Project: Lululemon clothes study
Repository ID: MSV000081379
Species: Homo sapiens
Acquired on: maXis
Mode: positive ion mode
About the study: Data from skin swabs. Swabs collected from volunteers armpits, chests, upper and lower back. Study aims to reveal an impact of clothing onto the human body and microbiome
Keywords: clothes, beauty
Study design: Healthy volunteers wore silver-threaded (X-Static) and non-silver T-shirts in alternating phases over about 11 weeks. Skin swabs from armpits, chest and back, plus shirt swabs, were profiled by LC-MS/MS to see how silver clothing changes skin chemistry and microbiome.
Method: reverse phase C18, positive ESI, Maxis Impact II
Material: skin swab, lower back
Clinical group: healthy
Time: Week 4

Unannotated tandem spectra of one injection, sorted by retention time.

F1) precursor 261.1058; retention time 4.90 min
m/z: 199.1000 209.1486 123.0793 115.0789 131.0064 224.0977 98.9771 119.0911 174.1002 157.1120 113.0657 253.1111 227.1399
I(rel): 999 841 815 789 762 762 683 657 657 605 578 500 473

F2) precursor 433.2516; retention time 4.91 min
m/z: 433.2553 165.0913 431.2808 431.2399 280.2478 127.0792 286.1966 295.2010 99.0385 111.0787 431.3198 139.1080 422.2237 109.1041
I(rel): 999 257 223 215 169 160 156 156 152 152 152 148 148 139

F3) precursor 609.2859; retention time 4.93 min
m/z: 609.2905 606.3673 421.1473 607.2902 607.3364 231.1366 572.3427 266.1114 368.1027 177.1507 229.1457 279.1282 277.1274 482.1632
I(rel): 999 274 246 228 205 190 177 172 172 163 163 158 153 153

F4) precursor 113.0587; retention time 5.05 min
m/z: 113.0600 113.0391 113.0942
I(rel): 999 214 128

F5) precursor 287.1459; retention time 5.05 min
m/z: 113.0603 268.1557 97.0919 127.1105 209.0418 267.0904 114.0641 171.1356 226.1832 197.0509 125.0956 143.0699 285.1125 268.2013
I(rel): 999 297 152 144 133 129 121 109 105 98 94 90 90 86

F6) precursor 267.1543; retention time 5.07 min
m/z: 267.1581 165.0887 167.1060 211.0247 156.1026 162.0350 184.0258 191.1058 141.1211 117.0569 255.9164 221.1826 223.1365 205.0817
I(rel): 999 335 247 234 215 215 215 196 190 177 171 164 164 145

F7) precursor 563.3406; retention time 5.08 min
m/z: 561.3434 545.3218 245.1399 263.1314 263.0862 335.1457 405.2408 247.0738 377.1795 481.3116 121.0813 217.1847 345.1245 348.1945
I(rel): 999 975 729 693 635 470 470 458 447 435 411 411 411 411

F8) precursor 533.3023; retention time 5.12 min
m/z: 531.4312 240.2307 333.1641 531.2844 531.3607 392.2667 307.1468 239.0966 85.0677 268.0668 143.1076 379.1920 232.1333 265.0998
I(rel): 999 902 656 604 470 298 291 283 276 276 268 268 261 261

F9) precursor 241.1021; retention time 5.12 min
m/z: 241.1032 195.1474 206.1089 99.0837 113.0600 233.1144 213.1527 223.1691 224.0938 225.1474 107.0850 199.1441
I(rel): 999 239 232 206 200 200 148 142 142 142 129 71

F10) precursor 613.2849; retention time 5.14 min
m/z: 425.1789 613.2892 611.3400 227.1275 301.0895 426.1868 267.0865 611.3019 265.0952 309.2167 455.2051 595.2510 231.1273 242.1055
I(rel): 999 766 729 510 401 387 328 328 284 277 277 277 262 262

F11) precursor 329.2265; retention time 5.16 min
m/z: 329.2289 322.6677 239.1065 258.1095 125.0978 110.1047 133.1001 155.0692 161.0806 295.2062 113.0984 293.1580 307.1511 263.1183
I(rel): 999 136 124 115 103 100 100 100 97 97 94 94 94 91

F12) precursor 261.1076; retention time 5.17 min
m/z: 261.1088 199.0856 113.0603 151.1096 206.1324 99.0443 209.0418 201.0462 217.1024 232.9357
I(rel): 999 160 139 134 129 118 118 113 88 82

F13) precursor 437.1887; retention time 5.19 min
m/z: 437.1940 435.2718 303.1187 119.0821 184.0902 109.0955 219.1049 315.1527 383.1699 426.7192 135.1202 149.1280 428.6797 234.1283
I(rel): 999 259 70 49 47 45 45 43 43 43 42 42 42 40

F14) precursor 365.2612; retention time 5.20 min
m/z: 240.2332 301.2494 253.1230 272.1353 335.6628 344.1550 363.1444 183.1726 277.0988 133.0930 189.1666 176.1157 197.0310 242.2388
I(rel): 999 560 500 500 500 484 484 469 469 454 454 424 424 424

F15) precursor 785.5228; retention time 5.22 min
m/z: 268.2631 371.3267 269.2647 372.3300 373.3313 437.1925 783.4324 211.2017 349.1940 235.1013 393.3075 783.4669 372.2680 782.4702
I(rel): 999 625 300 240 46 28 27 26 25 23 23 23 19 19

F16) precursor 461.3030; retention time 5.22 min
m/z: 461.3054 245.1323 444.2728 393.3139 443.2626 273.1664 400.0120 143.1030 321.1557 189.1107 125.0968 424.1766 148.0841 265.0953
I(rel): 999 126 104 93 76 74 71 65 65 61 60 56 54 54

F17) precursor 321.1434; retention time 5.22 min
m/z: 263.0807 245.0708 321.1476 245.1012 227.0582 125.0968 227.1272 189.1140 155.0838 191.0365 281.0928 209.0464 97.1004 236.1010
I(rel): 999 389 357 321 316 289 280 244 212 199 181 176 163 163

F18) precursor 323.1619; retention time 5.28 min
m/z: 161.0585 107.0491 321.2023 301.6821 176.0809 229.1609 267.1163 240.2195 157.0993 303.1262 321.1277 205.0701 227.0962 251.0745
I(rel): 999 710 696 618 526 526 526 513 460 460 447 421 421 421

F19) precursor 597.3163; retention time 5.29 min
m/z: 595.3085 409.2285 556.8792 191.1469 91.0547 289.1889 221.0817 425.2554 439.2340 213.1126 288.0893 579.3508 111.0723 299.2140
I(rel): 999 451 451 384 365 365 355 355 355 346 336 336 327 327

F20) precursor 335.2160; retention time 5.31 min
m/z: 263.0800 150.0761 312.1629 287.1105 260.1616 163.0431 119.0911 189.0386 255.2162 113.1007 110.0987 171.0837 184.0611 303.1649
I(rel): 999 735 735 660 641 622 584 584 584 566 547 547 547 547

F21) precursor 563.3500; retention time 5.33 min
m/z: 563.3522 561.3401 358.6659 363.2161 299.2403 335.1675 95.0484 385.2514 234.0862 149.0944 187.1157 397.2060 193.0474 243.1329
I(rel): 999 749 340 326 298 284 278 270 257 250 250 250 243 243

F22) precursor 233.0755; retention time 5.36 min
m/z: 233.0760 173.0766 191.1413 217.0699 193.1122 195.1377 181.0604 135.0740
I(rel): 999 223 223 223 207 200 184 161

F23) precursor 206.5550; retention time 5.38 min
m/z: 105.0329 160.9894 197.0105 195.0488 179.0012 165.9595 195.0096 198.0129 107.0378 106.0384 200.9415 160.9666 147.9824 182.9949
I(rel): 999 631 321 252 170 123 108 108 94 87 83 65 58 58

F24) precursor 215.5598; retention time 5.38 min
m/z: 105.0322 197.0121 106.0367 204.0616 177.0419 195.0430 160.9926 186.0463 155.0219 194.9707 161.1233
I(rel): 999 552 500 456 342 263 237 237 175 149 105

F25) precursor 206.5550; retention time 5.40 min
m/z: 105.0336 106.0356 160.9927 195.0481 197.0130 105.0690 177.0367 118.9974 179.9982 183.9850 99.0839 104.9976 179.0026 124.0775
I(rel): 999 313 272 272 207 154 154 118 118 118 110 110 110 102

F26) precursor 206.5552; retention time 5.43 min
m/z: 105.0339 179.0008 160.9942 197.0103 195.0464 198.0166 106.0266 180.0029 104.9956 197.0453 149.0943 106.0410 204.0505 199.9803
I(rel): 999 537 299 237 210 152 144 140 117 109 82 78 66 58

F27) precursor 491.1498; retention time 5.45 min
m/z: 334.0969 105.0324 149.0591 475.1016 371.0854 332.7365 143.0867 273.0764 335.1020 489.2618 407.1823 215.0913 488.3038 185.1405
I(rel): 999 461 252 246 156 133 110 105 105 105 99 96 96 93

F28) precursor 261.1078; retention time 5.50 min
m/z: 261.1108 93.0743 202.1034 171.0651 242.1740 227.2084 252.1135 127.1014 219.0903 137.1301 139.0349 175.1129 109.0997 117.0675
I(rel): 999 328 304 281 281 258 258 226 226 219 203 187 180 156

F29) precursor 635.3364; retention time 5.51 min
m/z: 635.3459 337.1042 633.4021 632.8484 195.1461 632.8850 216.0502 335.2182 249.1137 363.6840 297.1300 250.1161 281.1449 409.2173
I(rel): 999 310 182 177 108 106 98 93 91 91 89 86 86 84

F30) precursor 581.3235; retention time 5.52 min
m/z: 581.3273 579.3399 286.1523 455.2251 578.3476 265.1037 423.2213 393.2267 406.2421 456.8447 545.3690 113.0878 264.1917 376.2321
I(rel): 999 584 423 381 339 330 330 322 313 296 296 279 279 279
